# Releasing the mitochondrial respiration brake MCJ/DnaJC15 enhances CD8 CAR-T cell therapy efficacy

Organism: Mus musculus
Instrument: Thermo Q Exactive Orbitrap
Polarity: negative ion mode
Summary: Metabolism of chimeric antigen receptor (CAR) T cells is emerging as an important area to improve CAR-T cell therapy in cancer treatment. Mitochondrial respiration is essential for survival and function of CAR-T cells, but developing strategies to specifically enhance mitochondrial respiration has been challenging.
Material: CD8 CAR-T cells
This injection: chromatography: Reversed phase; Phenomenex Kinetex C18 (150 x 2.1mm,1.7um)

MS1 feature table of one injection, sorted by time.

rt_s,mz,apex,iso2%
225,147.066,1.2e5,-
225,127.040,1.1e5,-
225,153.032,1.1e5,-
225,111.009,1.1e5,-
225,854.518,1.1e5,-
225,113.024,1.1e5,-
225,348.085,1.0e5,-
225,146.046,1.0e5,-
225,213.077,1.0e5,-
225,334.070,9.7e4,-
225,754.502,9.5e4,-
225,229.072,9.3e4,-
225,794.547,8.9e4,-
225,297.244,8.7e4,-
225,301.166,8.5e4,-
225,199.061,8.4e4,-
225,159.030,8.4e4,-
225,144.067,8.3e4,-
225,113.061,8.1e4,-
225,215.056,8.0e4,-
225,450.297,8.0e4,-
225,247.119,7.9e4,-
225,299.150,7.6e4,-
225,331.140,6.9e4,-
225,160.062,6.5e4,-
225,213.113,5.7e4,-
225,810.529,5.9e5,17
225,722.513,4.3e5,-
225,697.357,4.0e5,-
225,117.019,3.3e5,-
225,329.270,3.0e5,-
225,115.040,2.8e5,-
225,750.545,2.8e5,-
225,495.315,2.1e5,-
225,116.035,2.0e5,-
225,698.513,1.8e5,-
225,124.007,1.6e5,-
225,152.986,1.5e5,-
225,782.498,1.5e5,-
225,158.082,1.3e5,-
